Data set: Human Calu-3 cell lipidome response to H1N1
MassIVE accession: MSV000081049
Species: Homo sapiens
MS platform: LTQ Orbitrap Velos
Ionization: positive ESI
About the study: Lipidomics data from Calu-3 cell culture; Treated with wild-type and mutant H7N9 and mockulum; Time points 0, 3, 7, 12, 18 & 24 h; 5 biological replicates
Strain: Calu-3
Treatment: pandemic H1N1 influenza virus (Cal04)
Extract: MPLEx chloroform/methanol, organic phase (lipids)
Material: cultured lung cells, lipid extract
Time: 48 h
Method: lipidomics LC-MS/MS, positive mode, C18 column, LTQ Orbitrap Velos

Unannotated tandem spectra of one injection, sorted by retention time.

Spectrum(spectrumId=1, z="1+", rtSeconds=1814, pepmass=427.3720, mz=np.array([101.058,111.042,114.940,129.053,147.062,182.930,261.085,269.208,273.940,318.844,363.281]), height=np.array([0.464,1.000,0.022,0.571,0.071,0.020,0.024,0.045,0.020,0.023,0.062]))

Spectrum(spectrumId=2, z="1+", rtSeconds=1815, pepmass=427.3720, mz=np.array([111.029,128.951,141.070,251.163,269.128,287.147,369.174,409.294,410.323]), height=np.array([0.040,0.117,0.027,0.029,1.000,0.291,0.024,0.071,0.040]))

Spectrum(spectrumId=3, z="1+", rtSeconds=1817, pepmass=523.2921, mz=np.array([117.017,193.045,221.064,309.084,311.088,325.140,401.185,445.195,505.302]), height=np.array([0.095,0.092,0.103,0.074,0.020,0.380,1.000,0.020,0.060]))

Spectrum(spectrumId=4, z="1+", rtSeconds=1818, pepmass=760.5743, mz=np.array([183.983,281.050,283.097,431.148,496.556,504.278,505.114,522.576,524.401,525.347,547.387,575.523,606.707,619.665,630.338,631.347,675.280,676.242,700.223,702.764,742.654,743.492,748.954]), height=np.array([1.000,0.050,0.029,0.028,0.022,0.031,0.055,0.022,0.037,0.033,0.027,0.109,0.048,0.025,0.032,0.020,0.029,0.023,0.025,0.030,0.134,0.104,0.024]))

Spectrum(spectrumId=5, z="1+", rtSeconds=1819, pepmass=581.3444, mz=np.array([147.115,184.071,185.075,189.161,239.043,337.018,393.080,469.110,509.270,525.171,526.173]), height=np.array([0.069,0.068,0.024,0.033,0.069,0.311,0.429,0.220,0.029,1.000,0.021]))

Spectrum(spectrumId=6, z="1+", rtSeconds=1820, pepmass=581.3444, mz=np.array([337.112,447.245,469.147,483.486,496.975,519.416,520.422,521.349,523.379,524.366,525.169,526.225,527.921,562.835,563.687,564.416,572.390]), height=np.array([0.020,0.024,0.033,0.022,0.031,0.063,0.029,0.059,0.025,0.057,1.000,0.157,0.024,0.064,0.084,0.066,0.034]))

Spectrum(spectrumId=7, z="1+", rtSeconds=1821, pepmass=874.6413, mz=np.array([461.291,497.289,504.801,509.277,524.733,558.886,584.576,590.134,591.238,614.533,632.636,666.141,687.595,689.735,692.846,733.880,754.410,756.130,787.650,788.608,789.613,799.636,813.877,814.696,816.260,830.269,842.859,846.149,856.886,857.590,865.359]), height=np.array([0.029,0.021,0.029,0.043,0.021,0.020,0.020,0.022,0.051,0.027,0.032,0.027,0.026,1.000,0.021,0.033,0.029,0.048,0.382,0.065,0.064,0.025,0.037,0.053,0.064,0.024,0.025,0.025,0.172,0.092,0.108]))

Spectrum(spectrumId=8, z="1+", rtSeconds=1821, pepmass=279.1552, mz=np.array([93.069,95.084,97.063,97.099,109.099,119.084,121.099,123.079,123.115,135.079,135.115,136.848,137.095,149.021,149.129,201.043,219.031,219.053,220.057,233.110,261.127,261.216]), height=np.array([0.086,0.236,0.061,0.078,0.148,0.049,0.136,0.065,0.139,0.049,0.107,0.052,0.075,0.560,0.053,1.000,0.053,0.560,0.083,0.051,0.055,0.088]))

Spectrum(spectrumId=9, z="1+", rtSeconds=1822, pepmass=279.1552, mz=np.array([124.947,148.998,161.183,167.075,167.885,181.093,195.087,197.086,203.890,204.966,215.020,219.072,222.104,233.138,237.189,243.234,251.190,261.211]), height=np.array([0.022,0.166,0.046,0.169,0.024,0.056,0.058,0.023,0.024,1.000,0.051,0.086,0.045,0.032,0.070,0.068,0.026,0.682]))

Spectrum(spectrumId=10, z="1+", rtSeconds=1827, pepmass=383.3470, mz=np.array([109.077,127.117,239.181,309.194,311.976,323.203,325.088,327.276,341.194,365.301,366.225]), height=np.array([1.000,0.597,0.039,0.044,0.025,0.073,0.032,0.077,0.028,0.683,0.095]))

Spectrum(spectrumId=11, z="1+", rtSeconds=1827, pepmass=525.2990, mz=np.array([91.053,92.056,104.105,117.068,118.072,119.075,184.070,239.043,337.020,355.920,413.051,469.110]), height=np.array([0.119,0.038,0.096,1.000,0.536,0.066,0.055,0.110,0.041,0.024,0.040,0.343]))

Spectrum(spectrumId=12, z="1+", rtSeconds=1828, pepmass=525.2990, mz=np.array([115.050,117.037,118.082,193.037,194.149,195.132,221.040,222.117,223.062,310.167,311.214,325.185,326.159,327.173,401.272,402.214,403.199,447.348,464.686,465.369,469.166,489.419,507.305,508.419,516.574]), height=np.array([0.022,0.091,0.073,0.050,0.058,0.034,0.053,0.075,0.036,0.040,0.042,0.072,0.254,0.241,0.133,0.532,1.000,0.055,0.021,0.034,0.095,0.024,0.110,0.055,0.028]))

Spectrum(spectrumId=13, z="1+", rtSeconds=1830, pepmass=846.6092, mz=np.array([339.402,387.363,564.579,591.892,605.559,661.631,688.459,708.955,748.513,759.530,761.677,786.234,787.584,788.413,803.785,810.745,811.387,814.582,815.862,828.528,829.526,833.291,846.610]), height=np.array([0.020,0.044,0.026,0.021,0.025,1.000,0.026,0.021,0.050,0.078,0.023,0.043,0.098,0.054,0.054,0.076,0.021,0.036,0.022,0.304,0.039,0.022,0.231]))

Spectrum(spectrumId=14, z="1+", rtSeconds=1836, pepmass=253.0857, mz=np.array([95.085,97.100,108.925,109.061,109.100,116.966,117.837,121.100,123.077,123.115,126.935,132.961,135.014,139.109,147.113,150.953,153.883,168.981,193.000,193.129,195.033,195.097,196.167,207.207,211.010,211.029,211.910,221.159,229.920,235.143,235.163,235.201,239.916]), height=np.array([0.089,0.055,0.687,0.029,0.136,0.432,0.037,0.074,0.033,0.074,0.137,0.228,0.029,0.054,0.036,0.120,0.031,1.000,0.151,0.044,0.440,0.035,0.058,0.054,0.033,0.076,0.046,0.027,0.728,0.034,0.065,0.096,0.198]))

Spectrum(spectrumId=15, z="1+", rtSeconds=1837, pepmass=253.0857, mz=np.array([59.065,151.095,163.175,165.145,169.031,175.120,176.984,192.994,194.939,196.001,197.197,207.146,211.060,211.949,217.241,223.191,225.124,235.220,236.086]), height=np.array([0.259,0.023,0.022,0.050,0.052,0.039,0.038,0.308,1.000,0.029,0.070,0.117,0.650,0.043,0.207,0.022,0.060,0.802,0.078]))

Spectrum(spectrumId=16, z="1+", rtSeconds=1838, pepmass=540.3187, mz=np.array([201.019,237.102,241.228,256.147,269.316,283.170,312.324,327.245,337.160,341.650,352.253,369.398,432.112,454.975,455.914,477.408,478.442,480.274,481.254,482.292,483.178,487.449,494.249,495.748,497.328,505.520,507.228,512.280,513.339,518.358,519.037,522.342,523.335,524.312,531.221,532.023]), height=np.array([0.026,0.021,0.021,0.026,0.022,0.031,0.024,0.245,0.022,0.046,0.032,0.021,0.022,0.073,0.029,0.046,0.030,0.103,0.057,0.041,0.049,0.038,0.059,0.031,0.048,0.028,0.069,0.060,0.029,0.024,0.031,0.458,1.000,0.030,0.042,0.210]))

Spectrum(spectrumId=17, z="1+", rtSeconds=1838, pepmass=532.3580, mz=np.array([109.099,120.964,121.063,133.083,191.139,194.999,216.879,240.789,317.116,328.002,332.225,365.735,369.331,373.062,409.326,471.279,471.571,473.291,489.287,523.127]), height=np.array([0.050,0.178,0.045,0.064,0.087,0.142,0.043,0.044,0.044,0.045,0.040,0.046,0.478,0.043,0.084,0.216,0.048,0.225,1.000,0.053]))

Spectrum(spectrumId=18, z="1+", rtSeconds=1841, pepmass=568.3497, mz=np.array([311.242,313.016,345.375,401.313,421.385,440.291,468.893,495.418,505.492,507.688,508.621,509.772,510.462,523.303,524.336,525.367,532.619,550.288,551.434,552.240,557.772,558.571,559.829]), height=np.array([0.041,0.043,0.025,0.032,0.022,0.039,0.020,0.021,0.023,0.094,0.049,0.021,0.085,1.000,0.034,0.031,0.041,0.285,0.575,0.026,0.033,0.034,0.079]))

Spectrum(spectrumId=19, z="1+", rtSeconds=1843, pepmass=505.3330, mz=np.array([174.062,193.101,279.214,282.971,311.183,317.690,329.301,342.895,351.141,357.119,380.383,389.389,405.353,411.308,419.877,420.890,422.214,423.155,429.215,431.195,443.807,447.266,459.450,460.524,461.559,469.360,470.463,477.533,478.208,486.680,487.455,488.335,489.044,496.442,497.306,499.050]), height=np.array([0.065,0.089,0.081,0.058,0.059,0.072,0.099,0.102,0.070,0.073,0.057,0.076,0.123,0.278,0.276,0.101,0.078,0.113,0.082,0.084,0.144,0.202,0.149,0.090,0.148,0.263,0.111,0.122,0.065,0.142,1.000,0.778,0.489,0.763,0.203,0.056]))

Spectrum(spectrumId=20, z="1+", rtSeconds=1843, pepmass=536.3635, mz=np.array([91.053,95.084,104.106,109.100,117.068,121.099,147.063,149.043,155.008,167.053,221.081,223.060,239.092,281.047,299.057,321.311,326.961,341.013,344.972,359.023,364.353,395.346,415.031]), height=np.array([0.021,0.026,0.064,0.021,0.048,0.022,0.026,0.365,0.031,0.058,0.062,0.065,0.031,0.487,0.583,0.037,0.045,0.064,0.130,0.091,0.069,1.000,0.326]))

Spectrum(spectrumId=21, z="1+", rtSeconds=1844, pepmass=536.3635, mz=np.array([280.979,395.377,475.401,503.122,518.398,519.170,520.111]), height=np.array([0.074,0.440,0.027,0.121,1.000,0.318,0.028]))

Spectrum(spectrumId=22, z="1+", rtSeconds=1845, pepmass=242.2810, mz=np.array([136.099,140.057,165.173,166.075,179.062,182.082,187.211,196.170,206.101,224.235,225.200,226.174]), height=np.array([0.048,0.073,0.063,0.034,0.095,0.146,0.040,0.080,0.068,0.987,1.000,0.102]))

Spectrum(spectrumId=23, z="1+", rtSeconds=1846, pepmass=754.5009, mz=np.array([95.992,146.979,175.903,184.070,213.122,219.171,362.880,414.510,422.705,431.061,512.393,530.248,532.257,535.338,549.476,552.197,553.009,562.241,563.246,564.253,574.169,664.424,697.309,711.315,715.775]), height=np.array([0.042,0.309,0.052,0.673,0.061,0.383,0.049,0.048,0.049,0.043,0.054,0.070,0.096,0.160,0.113,0.053,0.054,0.397,1.000,0.355,0.053,0.051,0.094,0.197,0.047]))

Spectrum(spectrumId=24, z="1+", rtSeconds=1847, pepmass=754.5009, mz=np.array([184.047,219.243,364.355,392.403,514.420,530.441,531.260,532.324,535.332,536.502,547.700,548.437,563.369,564.328,571.612,589.326,595.826,613.597,655.501,669.337,693.450,694.403,695.589,696.993,698.513,710.889,711.536,718.077,718.967,719.653,723.892,725.570,735.662,736.494,737.544,745.322]), height=np.array([0.097,0.188,0.111,0.111,0.258,0.095,0.184,0.308,0.366,0.233,0.124,0.134,0.302,0.418,0.156,0.156,0.082,0.258,0.224,0.269,0.154,0.357,1.000,0.329,0.467,0.199,0.358,0.171,0.130,0.124,0.084,0.097,0.096,0.905,0.312,0.083]))

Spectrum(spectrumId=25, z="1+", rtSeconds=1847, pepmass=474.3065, mz=np.array([95.084,250.059,306.120,325.305,362.182,418.247]), height=np.array([0.021,0.034,0.319,0.416,1.000,0.106]))

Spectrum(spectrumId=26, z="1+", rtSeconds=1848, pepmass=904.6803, mz=np.array([97.002,102.020,111.114,117.089,133.084,134.046,148.020,170.826,175.096,177.109,184.071,188.049,197.848,210.917,286.974,428.653,461.317]), height=np.array([0.056,0.055,0.076,0.170,1.000,0.068,0.075,0.067,0.058,0.250,0.464,0.062,0.063,0.069,0.055,0.069,0.065]))

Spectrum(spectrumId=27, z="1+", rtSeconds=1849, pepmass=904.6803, mz=np.array([309.350,341.376,353.279,385.374,529.331,635.382,782.397,784.399,817.677,819.513,820.786,843.648,845.632,860.838,861.882,868.222,869.660,886.586,887.746]), height=np.array([0.045,0.028,0.036,0.040,0.020,0.048,0.021,0.029,0.073,0.057,0.020,0.032,0.082,0.022,0.021,0.023,0.027,0.142,1.000]))

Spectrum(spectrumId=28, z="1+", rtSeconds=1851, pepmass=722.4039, mz=np.array([184.070,191.140,213.122,532.270,722.403]), height=np.array([0.049,0.020,0.191,0.468,1.000]))

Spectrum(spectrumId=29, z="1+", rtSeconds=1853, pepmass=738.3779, mz=np.array([532.300,545.416,546.235,548.235,549.360,597.448,653.152,678.947,680.406,681.482,682.521,694.435,695.440,696.351,719.217,720.631]), height=np.array([0.040,0.021,0.024,0.592,0.031,0.025,0.025,0.020,0.027,0.043,0.028,0.808,1.000,0.025,0.022,0.045]))

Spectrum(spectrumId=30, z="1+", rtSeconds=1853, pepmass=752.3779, mz=np.array([184.070,191.140,213.122,245.111,340.122,477.266,530.254,546.249,548.263,562.243,652.292,694.337,695.306,709.357,752.376]), height=np.array([0.019,0.015,0.035,0.033,0.013,0.009,0.110,0.024,0.017,0.436,0.015,0.019,0.037,0.030,1.000]))

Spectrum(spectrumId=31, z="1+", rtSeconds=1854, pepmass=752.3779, mz=np.array([340.195,392.344,477.308,530.304,531.161,534.338,546.363,548.381,562.308,563.277,692.370,694.394,695.455,696.474,708.421,709.475,724.444,733.585,734.720,735.531,737.495]), height=np.array([0.034,0.040,0.048,0.972,0.025,0.033,0.140,0.037,1.000,0.107,0.025,0.061,0.115,0.074,0.072,0.212,0.037,0.033,0.043,0.084,0.088]))

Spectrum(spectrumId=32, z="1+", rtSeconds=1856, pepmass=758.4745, mz=np.array([184.048,184.919,204.022,227.275,281.134,341.078,355.063,392.367,429.256,436.332,503.148,504.190,540.459,547.788,551.760,554.218,573.647,616.498,617.596,623.343,663.837,672.794,673.650,683.997,695.569,696.434,698.553,699.535,701.515,702.460,715.449,722.723,723.514,726.643,740.593,741.562]), height=np.array([1.000,0.024,0.031,0.029,0.361,0.058,0.080,0.037,0.146,0.031,0.305,0.052,0.033,0.029,0.027,0.035,0.044,0.027,0.048,0.027,0.022,0.036,0.132,0.044,0.059,0.049,0.035,0.076,0.036,0.041,0.039,0.034,0.072,0.030,0.255,0.157]))

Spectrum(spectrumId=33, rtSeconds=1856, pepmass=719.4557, mz=np.array([135.078,184.070,185.074,191.140,192.143,193.147]), height=np.array([0.038,1.000,0.106,0.258,0.186,0.041]))

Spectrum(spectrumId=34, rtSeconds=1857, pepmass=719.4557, mz=np.array([183.994,191.108,192.124,533.203,534.255,590.466,645.372,646.451,701.410,702.398]), height=np.array([0.092,0.042,0.033,0.035,0.025,0.033,0.053,0.251,0.128,1.000]))

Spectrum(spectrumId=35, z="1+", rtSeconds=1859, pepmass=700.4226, mz=np.array([119.893,130.939,160.977,184.070,187.846,191.139,198.149,219.170,264.092,294.055,401.180,405.335,479.464,482.255,483.257,615.401,700.421]), height=np.array([0.026,0.023,0.020,0.150,0.026,0.094,0.027,0.031,0.213,0.027,0.023,0.023,0.024,0.316,0.028,0.022,1.000]))

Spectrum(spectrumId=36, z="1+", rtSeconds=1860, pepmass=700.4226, mz=np.array([191.109,264.143,269.302,326.133,346.102,382.354,397.219,410.228,452.389,482.283,483.101,505.710,508.387,510.536,526.141,532.255,559.557,562.466,563.958,568.480,579.606,587.744,588.373,591.548,593.886,601.641,613.251,615.138,640.565,641.685,643.024,644.428,645.088,646.406,647.027,682.091]), height=np.array([0.434,0.079,0.042,0.036,0.034,0.023,0.025,0.185,0.041,0.808,0.077,0.028,0.110,0.032,0.026,0.294,0.032,0.028,0.038,0.032,0.052,0.140,0.240,0.029,0.068,0.076,0.042,0.085,0.079,0.061,0.098,1.000,0.027,0.029,0.052,0.216]))

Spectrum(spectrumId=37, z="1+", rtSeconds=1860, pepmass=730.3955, mz=np.array([109.100,121.100,135.079,135.115,149.094,151.073,151.147,163.145,165.088,177.125,179.140,184.071,185.151,189.125,191.140,205.119,207.135,292.085,339.284,367.313,383.240,461.289,496.274,511.255,524.265,540.265,686.273,687.280,730.396]), height=np.array([0.029,0.028,0.098,0.023,0.061,0.181,0.021,0.051,0.025,0.206,0.049,1.000,0.024,0.046,0.878,0.546,0.383,0.031,0.139,0.041,0.035,0.035,0.078,0.024,0.049,0.034,0.023,0.033,0.094]))

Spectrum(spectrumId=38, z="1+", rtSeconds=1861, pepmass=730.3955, mz=np.array([184.035,207.082,336.046,392.380,447.238,468.217,496.370,511.209,512.370,515.513,524.402,540.255,557.203,587.431,589.538,605.613,618.474,632.289,641.764,642.569,645.402,669.763,670.430,671.196,672.621,674.356,675.489,676.599,686.458,687.565,693.495,698.759,702.524,711.453,712.533,713.460]), height=np.array([0.251,0.074,0.070,0.093,0.073,0.087,0.837,0.153,0.068,0.069,0.663,0.124,0.065,0.067,0.121,0.103,0.058,0.096,0.061,0.092,0.160,0.157,0.423,0.058,0.102,1.000,0.109,0.082,0.196,0.096,0.108,0.105,0.791,0.148,0.300,0.154]))

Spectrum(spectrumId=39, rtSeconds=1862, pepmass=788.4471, mz=np.array([183.997,185.079,264.231,341.336,409.219,441.813,466.212,468.189,508.244,524.553,568.484,584.118,598.448,603.675,604.516,614.526,647.720,658.736,675.558,679.133,690.805,698.087,701.491,703.236,711.396,714.285,726.625,728.447,729.497,732.527,745.687,746.792,769.796,770.656,771.676,774.144]), height=np.array([1.000,0.034,0.049,0.042,0.035,0.080,0.035,0.081,0.055,0.042,0.067,0.096,0.061,0.645,0.086,0.071,0.042,0.053,0.044,0.086,0.096,0.034,0.067,0.131,0.049,0.062,0.030,0.111,0.031,0.049,0.070,0.138,0.171,0.323,0.199,0.085]))

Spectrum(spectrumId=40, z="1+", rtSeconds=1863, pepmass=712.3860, mz=np.array([121.100,135.078,135.114,149.057,149.094,163.146,175.110,177.125,184.071,189.125,191.140,203.103,205.119,438.192,494.258,522.254,572.266,600.257]), height=np.array([0.029,0.348,0.024,0.027,0.196,0.102,0.036,0.210,0.045,0.025,1.000,0.120,0.097,0.025,0.048,0.070,0.024,0.027]))
